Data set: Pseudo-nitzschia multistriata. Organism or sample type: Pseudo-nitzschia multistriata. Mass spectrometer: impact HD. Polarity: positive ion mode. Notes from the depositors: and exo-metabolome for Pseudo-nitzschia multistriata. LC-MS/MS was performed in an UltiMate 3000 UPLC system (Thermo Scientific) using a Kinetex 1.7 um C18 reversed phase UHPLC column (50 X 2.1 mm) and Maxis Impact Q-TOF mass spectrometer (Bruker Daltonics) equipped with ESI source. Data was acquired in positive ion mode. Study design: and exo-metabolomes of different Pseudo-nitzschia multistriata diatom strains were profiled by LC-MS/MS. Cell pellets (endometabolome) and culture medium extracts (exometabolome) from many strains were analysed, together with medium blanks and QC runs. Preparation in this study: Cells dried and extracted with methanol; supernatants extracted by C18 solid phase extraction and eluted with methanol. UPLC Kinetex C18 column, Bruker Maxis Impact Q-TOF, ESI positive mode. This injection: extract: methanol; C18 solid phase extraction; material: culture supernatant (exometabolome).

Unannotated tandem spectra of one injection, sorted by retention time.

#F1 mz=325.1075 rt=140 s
m/z;intensité (%)
128.0163;100
174.0292;47
193.0703;36
107.0087;24
279.0991;19
86.9818;11
99.9974;11
136.0404;10
325.1090;8
106.0249;7
129.0189;7
151.0533;7
146.0300;6
126.0004;6

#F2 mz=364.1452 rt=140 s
m/z;intensité (%)
123.0418;100
348.0877;95
160.0112;79
122.0340;76
106.0248;47
139.0639;32
167.0626;28
302.0795;28
364.1456;27
113.9981;26
214.0737;25
277.0827;24
128.0167;19
362.2210;18

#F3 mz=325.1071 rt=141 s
m/z;intensité (%)
128.0164;100
174.0291;42
193.0700;34
107.0088;24
279.0986;18
99.9973;11
136.0398;8
129.0192;8
86.9814;8
146.0295;7
325.1063;7
178.0576;6
106.0245;6
151.0531;5

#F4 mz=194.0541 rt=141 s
m/z;intensité (%)
105.0038;100
107.0086;91
95.0064;82
76.9917;56
79.0076;29
108.0120;10
106.0069;8
91.0110;7
96.0092;6
105.0288;5
85.0078;5
178.0585;4
147.0474;3
80.0117;3

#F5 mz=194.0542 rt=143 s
m/z;intensité (%)
105.0043;100
107.0089;92
95.0063;89
76.9919;51
79.0086;25
85.0069;14
91.0102;6
108.0126;6
178.0578;5
106.0086;5
118.0276;4
96.0106;4
80.0120;4
120.0451;3

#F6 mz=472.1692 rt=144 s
m/z;intensité (%)
295.1125;100
160.0114;42
296.1156;16
122.0436;13
164.0399;11
229.0413;11
113.9980;9
104.0297;8
257.0390;7
183.0122;6
351.0890;5
191.0543;5
107.0089;5
211.0289;4

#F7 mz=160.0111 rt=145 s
m/z;intensité (%)
113.9976;100
86.9816;43
115.0147;17
91.0102;14
70.0171;14
106.0243;13
111.0281;13
132.0381;11
133.0650;11
116.0138;10
103.0116;9
117.0340;8
143.0302;8
104.0091;8

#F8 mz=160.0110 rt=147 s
m/z;intensité (%)
113.9980;100
86.9818;31
91.0117;21
106.0269;14
70.0172;13
160.0121;11
115.0146;11
132.0315;10
105.0297;9
131.0278;8
105.0047;7
114.9984;7
118.0257;6
147.0330;5

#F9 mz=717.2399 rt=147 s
m/z;intensité (%)
324.1233;100
160.0114;48
174.0289;45
106.0247;43
333.0767;43
191.0574;36
307.0964;31
514.2089;25
325.1176;21
201.0403;18
334.1027;17
279.0982;15
306.1082;15
381.1483;14

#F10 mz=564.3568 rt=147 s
m/z;intensité (%)
160.0116;100
133.0504;79
106.0246;52
89.0155;49
325.1093;36
157.0538;34
193.0703;33
333.0764;28
177.0833;26
174.0293;26
201.0398;20
279.0967;19
148.0422;19
334.0812;16

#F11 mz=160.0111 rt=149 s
m/z;intensité (%)
113.9985;100
86.9822;29
115.0015;16
105.0297;13
132.0331;11
91.0103;10
106.0251;10
160.0111;8
70.0158;6
117.0318;5
144.0207;4
87.9848;4
115.9945;4
146.0368;4

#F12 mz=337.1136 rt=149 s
m/z;intensité (%)
160.0114;100
106.0245;61
113.9981;29
174.0293;20
201.0404;15
128.0167;12
175.0581;11
134.0249;10
307.0957;10
324.1237;9
333.0780;8
147.0584;8
173.0418;8
189.0431;8

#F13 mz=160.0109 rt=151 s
m/z;intensité (%)
113.9983;100
86.9818;47
115.0020;12
70.0166;7
160.0116;6
84.9656;5
115.9945;5
106.0241;5
98.0177;4
141.9976;3
116.0240;3
91.0111;3
87.9865;3
99.9790;2

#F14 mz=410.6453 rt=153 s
m/z;intensité (%)
160.0114;100
113.9979;24
147.0578;19
106.0247;17
175.0569;14
161.0608;14
294.1288;11
333.0777;11
161.0148;9
201.0402;7
259.0515;7
277.1003;7
162.0077;5
173.0424;3

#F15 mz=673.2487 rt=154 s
m/z;intensité (%)
160.0116;100
325.1087;90
369.1003;50
174.0293;46
333.0765;34
106.0245;32
324.1234;32
279.0990;23
326.1111;20
498.1938;18
193.0700;16
307.0960;14
370.1050;13
201.0401;12

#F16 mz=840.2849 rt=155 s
m/z;intensité (%)
295.1124;100
160.0113;22
472.1692;20
296.1158;17
369.1004;13
325.1076;13
313.1243;9
122.0435;8
351.0885;7
473.1722;5
174.0289;4
454.1580;3
370.1041;3
104.0299;3

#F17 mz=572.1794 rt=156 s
m/z;intensité (%)
160.0116;100
106.0247;84
174.0290;66
333.0768;57
325.1076;47
265.0791;32
259.0514;31
128.0166;29
310.1038;25
201.0395;22
193.0698;20
279.0977;15
132.0081;15
113.9982;15

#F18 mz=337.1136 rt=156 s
m/z;intensité (%)
335.1064;100
224.1181;18
167.0388;11
160.0117;11
106.0245;9
163.0797;9
113.9979;7
209.0927;7
206.1039;4
262.0713;4
337.1147;4
125.0230;3
134.0239;3
335.2166;3

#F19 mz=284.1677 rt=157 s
m/z;intensité (%)
81.0241;100
95.0429;59
83.9992;33
130.0135;33
148.0271;24
102.0139;23
79.0080;14
137.0966;7
82.0273;6
123.0424;5
131.0175;4
91.0094;4
121.0625;4
95.0077;3

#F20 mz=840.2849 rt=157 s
m/z;intensité (%)
295.1125;100
325.1078;46
160.0114;40
369.1002;21
296.1158;17
472.1694;16
122.0435;9
313.1248;9
351.0888;8
326.1115;7
174.0292;7
279.0971;4
193.0697;4
370.1021;4

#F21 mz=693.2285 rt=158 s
m/z;intensité (%)
325.1078;100
174.0291;24
326.1108;18
160.0115;17
279.0985;14
193.0705;13
369.1006;11
327.1068;6
128.0163;5
280.1017;2
351.0891;2
370.1040;2
175.0319;2

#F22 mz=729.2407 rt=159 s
m/z;intensité (%)
333.0766;100
324.1233;98
160.0116;88
526.2095;80
174.0290;78
325.1091;67
203.0566;60
106.0246;56
191.0578;40
307.0954;31
175.0571;29
393.1490;27
308.1242;25
527.2124;25

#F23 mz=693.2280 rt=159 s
m/z;intensité (%)
325.1078;100
160.0115;57
174.0290;28
369.1009;20
326.1114;17
279.0978;16
193.0706;15
333.0773;13
106.0243;7
128.0165;6
327.1073;6
324.1237;6
351.0901;5
161.0143;4

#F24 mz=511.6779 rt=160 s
m/z;intensité (%)
160.0116;100
333.0771;33
106.0247;33
324.1234;21
113.9982;18
174.0284;14
201.0403;14
259.0518;13
191.0567;11
307.0952;9
255.0927;9
161.0145;8
175.0577;8
381.1479;7

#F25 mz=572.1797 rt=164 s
m/z;intensité (%)
160.0115;100
174.0291;74
333.0767;73
265.0779;68
106.0247;64
310.1033;46
128.0163;43
259.0515;40
201.0400;34
569.3263;25
132.0085;21
173.0417;18
350.1042;18
293.0764;18

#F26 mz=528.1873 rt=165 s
m/z;intensité (%)
160.0114;100
106.0247;52
525.2992;46
189.0419;34
113.9984;27
333.0775;23
174.0294;19
526.3032;19
201.0402;17
305.0807;17
128.0156;15
259.0522;14
265.0793;14
348.0891;13

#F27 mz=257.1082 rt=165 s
m/z;intensité (%)
173.9326;100
254.8566;43
135.0437;35
123.0425;30
229.1109;28
241.0762;26
197.0565;25
146.9165;25
113.0198;23
107.0447;23
213.0821;22
201.1132;21
157.0696;20
105.0294;20

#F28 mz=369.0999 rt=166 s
m/z;intensité (%)
160.0114;100
128.0161;79
174.0287;41
113.9980;39
193.0707;33
279.0983;18
107.0083;13
106.0242;13
86.9816;9
146.0290;8
325.1090;8
194.0723;7
161.0150;7
99.9971;7

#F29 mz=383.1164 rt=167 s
m/z;intensité (%)
160.0114;100
113.9982;34
229.0414;21
182.0213;19
124.9977;18
136.9996;15
257.0398;12
250.0913;11
183.0129;11
211.0291;9
213.0438;7
161.0140;6
351.0899;5
236.0161;5

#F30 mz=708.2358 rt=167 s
m/z;intensité (%)
160.0114;100
333.0772;51
324.1235;29
106.0247;22
381.1475;14
191.0570;13
174.0289;12
514.2075;12
334.0815;11
540.1899;10
259.0518;9
278.1725;8
201.0402;8
113.9981;8

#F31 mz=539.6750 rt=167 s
m/z;intensité (%)
160.0115;100
333.0771;28
106.0246;22
113.9983;19
324.1234;15
493.2731;11
174.0291;9
259.0520;8
201.0400;8
161.0144;8
203.0563;8
393.1468;7
308.1230;7
191.0568;6

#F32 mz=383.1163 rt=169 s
m/z;intensité (%)
160.0115;100
113.9981;31
229.0414;22
124.9974;18
136.9999;15
183.0126;14
182.0212;14
257.0390;12
211.0283;9
250.0916;9
161.0147;8
213.0445;6
236.0162;6
351.0885;6

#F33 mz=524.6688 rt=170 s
m/z;intensité (%)
160.0113;100
493.2722;47
333.0770;45
304.0925;28
106.0247;26
174.0289;17
113.9984;17
259.0523;14
201.0399;13
494.2763;12
217.0380;12
191.0560;10
334.0804;9
161.0142;9

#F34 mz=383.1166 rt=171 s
m/z;intensité (%)
160.0113;100
113.9982;38
124.9975;23
229.0415;22
136.9995;17
183.0123;13
211.0294;10
257.0395;10
161.0145;8
213.0444;6
236.0157;6
182.0211;6
86.9817;5
164.9990;5

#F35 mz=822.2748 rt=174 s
m/z;intensité (%)
510.1334;100
160.0114;61
511.1361;28
295.1129;25
369.1011;19
466.1414;19
337.0722;19
351.0891;16
333.0777;16
325.1079;15
323.0921;15
315.0691;14
122.0437;14
512.1311;13

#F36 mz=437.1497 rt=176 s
m/z;intensité (%)
160.0115;100
106.0245;32
333.0771;31
113.9981;26
259.0518;19
175.0574;19
201.0398;18
435.2285;14
215.0575;13
173.0417;11
147.0584;10
213.0416;9
161.0142;8
157.0446;7

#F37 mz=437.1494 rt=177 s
m/z;intensité (%)
160.0116;100
333.0766;31
106.0246;29
113.9984;26
259.0522;21
435.2288;17
175.0574;17
201.0403;17
215.0570;13
173.0421;11
213.0417;10
147.0584;9
161.0148;8
187.0591;7

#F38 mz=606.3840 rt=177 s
m/z;intensité (%)
289.1630;100
245.1327;99
571.3459;70
133.0504;52
161.0650;47
227.1202;34
333.1931;28
143.0728;24
177.0832;23
572.3494;23
89.0157;23
377.2217;21
290.1660;20
246.1361;19

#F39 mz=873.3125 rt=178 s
m/z;intensité (%)
333.0766;100
160.0112;56
106.0245;37
382.1767;36
555.2330;34
714.2745;25
540.1889;23
324.1221;22
191.0553;21
405.1468;20
541.2183;19
334.0811;19
381.1457;16
175.0574;16

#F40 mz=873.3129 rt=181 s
m/z;intensité (%)
333.0770;100
160.0116;65
106.0246;37
382.1771;32
555.2332;26
540.1893;23
324.1217;20
334.0811;20
714.2730;20
175.0573;18
405.1475;17
541.2169;15
191.0554;15
215.0572;14

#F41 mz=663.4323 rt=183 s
m/z;intensité (%)
175.0828;100
133.0502;92
160.0115;60
89.0156;51
219.1143;47
133.0293;45
161.0646;38
121.0270;37
177.0836;33
147.0468;33
231.1520;32
275.1821;29
333.0764;27
201.1012;21

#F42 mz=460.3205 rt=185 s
m/z;intensité (%)
175.0827;100
133.0293;71
133.0502;59
161.0647;57
369.2168;47
219.1142;46
355.1984;43
147.0469;33
89.0156;32
121.0267;24
160.0114;24
135.0443;21
149.0639;17
205.0967;16

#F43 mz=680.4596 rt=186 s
m/z;intensité (%)
133.0502;100
175.0818;53
177.0834;45
89.0156;45
229.1361;43
219.1140;43
160.0117;35
161.0649;31
273.1668;28
589.3563;22
680.4599;21
187.0845;20
133.0288;20
255.1547;19

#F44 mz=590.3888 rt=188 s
m/z;intensité (%)
133.0502;100
229.1361;93
291.1786;63
273.1663;61
89.0155;57
187.0843;40
177.0835;40
255.1539;36
173.0666;32
205.0969;30
161.0649;27
127.0748;25
160.0112;23
235.1113;22

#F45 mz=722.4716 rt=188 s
m/z;intensité (%)
133.0502;100
160.0109;66
229.1357;59
291.1783;45
177.0829;43
89.0159;40
273.1669;39
722.4738;38
255.1551;33
333.0766;25
187.0836;21
127.0756;19
335.2082;19
492.0931;19

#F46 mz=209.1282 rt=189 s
m/z;intensité (%)
209.1290;100
179.0781;60
194.1030;49
193.0953;43
151.0423;22
155.0748;11
105.0293;9
139.0409;8
151.0797;8
137.0240;8
180.0815;7
153.0578;7
123.0419;6
195.1070;5

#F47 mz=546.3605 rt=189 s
m/z;intensité (%)
291.1792;100
133.0502;85
191.0795;59
205.0972;54
89.0157;50
161.0652;47
247.1483;45
235.1107;43
173.0666;41
177.0834;33
529.3352;31
229.1363;29
160.0113;23
217.0978;22

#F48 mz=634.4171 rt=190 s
m/z;intensité (%)
291.1790;100
133.0503;90
205.0969;49
247.1488;46
235.1113;45
191.0799;45
89.0158;42
177.0832;41
617.3907;34
161.0649;29
173.0670;26
292.1823;24
273.1660;19
563.3766;19

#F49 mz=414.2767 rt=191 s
m/z;intensité (%)
119.0472;100
191.0798;57
135.0452;34
173.0666;30
235.1111;25
161.0647;24
109.0613;24
145.0674;22
291.1786;19
199.0860;18
147.0468;16
311.1709;16
89.0159;15
205.0970;15

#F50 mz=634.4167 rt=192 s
m/z;intensité (%)
133.0506;100
160.0113;96
291.1779;92
177.0835;56
205.0972;56
89.0154;53
161.0648;39
191.0792;38
247.1480;37
563.3735;35
173.0663;33
106.0245;33
333.0769;32
235.1115;29

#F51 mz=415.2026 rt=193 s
m/z;intensité (%)
119.0474;100
135.0449;18
107.0454;10
120.0509;10
109.0608;5
133.0297;4
91.0103;4
145.0667;4
123.0441;4
413.2776;3
191.0795;3
105.0295;2
173.0668;2
121.0633;2

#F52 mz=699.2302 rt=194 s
m/z;intensité (%)
160.0112;100
333.0772;33
106.0247;14
113.9977;12
334.0796;8
161.0139;8
217.0403;7
540.1877;7
381.1476;6
259.0522;6
201.0391;5
162.0087;5
571.2298;5
324.1226;4

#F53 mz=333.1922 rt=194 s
m/z;intensité (%)
151.0426;100
201.0658;35
141.0202;32
123.0429;20
189.1000;15
175.0828;14
123.0071;14
107.0449;13
333.1903;12
207.1126;10
152.0462;9
144.0147;9
104.9925;9
119.0467;9

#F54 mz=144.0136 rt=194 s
m/z;intensité (%)
112.9903;100
111.9822;32
144.0145;29
126.0009;27
113.9932;6
114.9862;4
80.0040;3
98.9854;3
128.0262;3
70.9476;2
97.9644;2
127.0008;2

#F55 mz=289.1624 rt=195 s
m/z;intensité (%)
243.1532;100
271.1509;20
244.1570;19
255.1542;12
213.1029;12
145.0678;11
173.0667;10
228.1279;9
201.0652;8
185.1048;7
200.1296;5
157.0692;5
272.1547;4
227.1570;3

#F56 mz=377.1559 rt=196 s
m/z;intensité (%)
257.0529;100
157.0695;48
193.0746;45
219.0336;40
359.1446;35
203.0361;32
133.0295;23
115.0156;21
201.0210;20
258.0562;16
185.0239;16
175.0827;14
360.1482;11
158.9898;10

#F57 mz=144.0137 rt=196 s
m/z;intensité (%)
112.9900;100
111.9820;31
144.0140;26
126.0003;23
113.9931;6
84.9666;3
85.9739;3
98.9833;3
80.0030;3
114.9862;3
128.0265;2
97.9652;2

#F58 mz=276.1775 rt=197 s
m/z;intensité (%)
161.0651;100
217.1348;25
234.1632;20
133.0656;18
175.0826;14
162.0687;11
189.1365;11
147.0833;9
159.0856;8
189.0997;7
159.0492;7
146.0393;7
257.1346;6
149.0627;6

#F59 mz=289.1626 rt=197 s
m/z;intensité (%)
243.1533;100
271.1509;19
244.1568;18
213.1030;13
228.1280;10
173.0668;9
201.0653;8
145.0675;8
185.1046;7
200.1300;4
272.1548;4
214.1087;3
241.1015;2
173.0301;2

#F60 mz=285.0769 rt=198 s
m/z;intensité (%)
243.1529;100
241.0469;54
213.0127;29
213.1024;23
145.0672;19
271.1504;15
185.1046;14
228.1281;14
173.0675;12
242.0511;10
267.0641;9
121.0635;8
200.1297;8
283.1517;8

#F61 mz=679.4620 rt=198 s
m/z;intensité (%)
679.4624;100
677.4472;87
160.0112;16
346.1228;6
335.2068;6
317.1588;6
333.0735;5
381.1388;4
324.1229;4
295.1791;4
389.2242;3
123.0428;3
174.0299;3
106.0249;3

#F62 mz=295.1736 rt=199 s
m/z;intensité (%)
133.0656;100
147.0838;65
119.0484;54
121.0637;43
123.0430;39
107.0450;39
248.0884;37
135.0813;35
193.0960;34
109.0604;34
209.0929;34
161.0650;32
95.0430;30
105.0294;29

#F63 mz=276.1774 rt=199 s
m/z;intensité (%)
257.1335;100
227.0842;56
161.0650;33
258.1370;23
228.0904;22
242.1089;18
133.0658;12
175.0833;12
213.0660;11
147.0843;11
217.1350;10
147.0115;10
119.0477;9
159.0840;9

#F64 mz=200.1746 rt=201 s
m/z;intensité (%)
200.1752;100
102.0499;22
88.0316;18
116.0694;9
157.0670;7
143.0497;5
142.0434;4
130.0857;4
130.0382;3
119.0473;3
129.0332;3
105.0036;3
145.0678;3
91.0125;3

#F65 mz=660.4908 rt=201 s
m/z;intensité (%)
133.0502;100
89.0156;56
177.0833;42
160.0116;34
327.1894;12
239.1258;10
221.1153;10
134.0553;10
335.2031;9
657.3704;8
415.2456;8
333.0769;8
283.1590;8
347.2068;8

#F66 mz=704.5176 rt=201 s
m/z;intensité (%)
133.0502;100
160.0113;71
89.0158;53
177.0833;50
333.0773;26
165.0975;21
381.1360;20
335.2063;19
347.2112;17
327.1952;16
397.1342;16
106.0243;14
391.2357;14
207.1120;12

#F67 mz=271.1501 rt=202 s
m/z;intensité (%)
193.0376;100
194.0457;66
207.0553;41
271.1511;30
105.0288;29
235.0520;20
269.1725;15
95.0424;14
107.0442;13
106.0332;13
253.1378;13
155.0531;13
159.0851;11
179.0565;11

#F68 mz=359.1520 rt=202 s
m/z;intensité (%)
105.0291;100
245.0749;83
323.1288;33
217.0773;30
218.0489;27
232.0659;22
219.0555;21
281.1144;17
246.0791;17
191.0580;16
305.1166;16
204.0674;15
219.0927;15
295.1317;14

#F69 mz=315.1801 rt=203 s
m/z;intensité (%)
187.0841;100
199.0858;18
213.1027;18
188.0879;15
313.2195;13
171.0507;13
315.1808;11
227.1197;8
147.0478;8
145.0312;7
131.0493;7
157.0331;6
173.0664;6
209.1082;5

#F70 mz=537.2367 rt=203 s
m/z;intensité (%)
147.0471;100
283.0345;20
403.1369;17
257.0524;15
359.1438;14
148.0513;10
534.3667;10
404.1382;5
119.0481;4
119.0113;4
284.0384;4
377.1582;4
157.0687;4
360.1468;4

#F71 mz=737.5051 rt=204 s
m/z;intensité (%)
735.4899;100
737.5042;90
160.0116;11
147.0466;7
381.1357;5
327.1999;4
313.2194;3
324.1819;3
361.2268;3
333.0756;3
397.1274;2
371.2271;2
325.1064;2
324.1270;2

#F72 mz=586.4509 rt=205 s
m/z;intensité (%)
324.1815;100
145.0882;82
98.9416;54
160.0113;49
117.0521;47
319.2105;47
203.1381;43
87.0360;40
143.0732;38
317.1942;34
155.0142;34
322.1676;31
261.1861;29
123.0429;27

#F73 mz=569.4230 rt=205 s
m/z;intensité (%)
567.3452;100
160.0108;68
250.1058;60
179.0889;58
123.0432;35
145.0879;33
98.9427;33
305.1913;32
267.1537;31
289.1320;28
211.0852;25
298.1279;24
333.0800;24
252.1553;23

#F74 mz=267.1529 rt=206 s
m/z;intensité (%)
98.9423;100
225.0552;22
238.0646;13
116.9563;8
252.0813;5
226.0589;3
253.0881;2

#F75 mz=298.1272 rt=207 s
m/z;intensité (%)
280.1154;100
264.0824;25
104.9927;22
281.1195;21
265.0882;12
266.0988;8
95.0419;7
109.0615;5
133.0661;5
107.0451;4
137.0603;4
121.0630;4
135.0823;4
81.0247;4

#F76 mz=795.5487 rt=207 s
m/z;intensité (%)
795.5487;100
277.1979;14
133.0502;14
233.1672;8
177.0830;7
89.0156;4
779.5186;4
165.0600;3
278.2005;2
321.2288;2
780.5243;2
147.0469;2
221.1150;2
175.0677;2

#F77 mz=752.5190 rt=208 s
m/z;intensité (%)
277.1979;100
133.0501;92
233.1676;75
752.5198;46
177.0830;43
89.0154;41
165.0603;22
278.2024;19
147.0465;17
735.4929;17
121.0271;15
321.2271;14
221.1151;12
175.0676;11

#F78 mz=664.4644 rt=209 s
m/z;intensité (%)
277.1982;100
133.0503;86
233.1678;81
177.0838;41
89.0158;39
664.4645;31
165.0603;30
647.4388;23
147.0469;22
121.0274;21
278.2016;20
321.2285;14
209.0928;14
234.1711;12

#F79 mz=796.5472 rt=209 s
m/z;intensité (%)
793.5331;100
794.5354;58
796.5508;52
133.0493;14
277.1979;14
793.3228;12
233.1672;9
160.0119;9
177.0835;7
794.3279;7
89.0159;7
375.2009;6
147.0467;4
333.0777;4

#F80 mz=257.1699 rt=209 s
m/z;intensité (%)
257.1698;100
227.1201;63
187.0838;37
224.1324;27
169.0711;24
239.1583;22
242.1451;21
209.1082;16
228.1248;15
159.0851;14
131.0492;10
210.1141;8
185.1050;8
199.1225;8

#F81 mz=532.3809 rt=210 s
m/z;intensité (%)
277.1982;100
233.1679;91
133.0502;83
121.0270;59
165.0604;57
147.0470;36
89.0155;34
403.2227;27
278.2010;23
177.0831;22
209.0930;22
234.1710;21
149.0625;17
529.3316;15

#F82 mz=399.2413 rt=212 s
m/z;intensité (%)
199.0471;100
98.9423;81
142.9763;47
101.0546;29
124.9625;22
299.1472;19
145.0678;18
83.0398;17
116.9554;9
243.0781;8
397.2472;7
109.0614;6
200.0490;5
95.0429;5

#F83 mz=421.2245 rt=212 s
m/z;intensité (%)
421.2255;100
321.1291;92
146.9482;67
221.0313;47
187.0839;32
322.1333;12
203.0206;11
419.2338;7
141.0551;6
419.2644;6
269.0541;6
148.9897;5
164.9615;5
199.1230;5

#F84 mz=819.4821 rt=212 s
m/z;intensité (%)
421.2251;100
133.0507;30
177.0837;18
422.2298;16
89.0159;11
635.3854;10
321.1287;8
419.2333;7
160.0110;6
221.1160;5
489.2034;4
420.2400;4
636.3846;3
423.2292;3

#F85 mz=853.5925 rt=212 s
m/z;intensité (%)
853.5922;100
851.5766;3
160.0114;2
489.2019;1
481.2791;1
421.2244;1
459.2937;1
453.3106;1
175.1028;1
117.0528;1
333.0791;1

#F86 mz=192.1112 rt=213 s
m/z;intensité (%)
119.0120;100
91.0107;53
109.0245;20
192.1118;11
120.0149;8
118.0262;4
92.0148;3

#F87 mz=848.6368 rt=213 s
m/z;intensité (%)
117.0525;100
175.1036;94
160.0114;58
489.2061;56
233.1511;37
481.2779;29
133.0494;22
421.2262;22
848.6297;20
115.0364;19
845.5347;17
157.0895;16
333.0727;15
291.2026;14

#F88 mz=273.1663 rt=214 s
m/z;intensité (%)
255.1544;100
240.1293;37
225.1044;31
256.1578;20
212.1314;18
273.1668;18
157.0694;17
185.0680;11
227.1570;9
197.1068;8
241.1328;7
226.1083;6
129.0335;4
175.0830;4

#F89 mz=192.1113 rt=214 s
m/z;intensité (%)
119.0121;100
91.0107;47
109.0246;20
192.1108;9
120.0161;8
92.0136;4
100.0356;2
118.0277;2

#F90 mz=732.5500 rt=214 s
m/z;intensité (%)
133.0506;100
177.0833;43
89.0160;38
547.3287;24
732.5532;15
383.1964;10
160.0113;10
221.1147;10
548.3332;8
131.0345;8
134.0533;8
115.0358;7
175.0654;6
730.4431;5

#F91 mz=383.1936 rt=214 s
m/z;intensité (%)
383.1932;100
325.0882;27
327.1280;22
109.0601;13
224.0723;12
123.0797;11
95.0434;10
175.1203;8
192.1108;8
328.1331;8
121.0646;8
107.0441;8
137.0609;7
119.0475;7
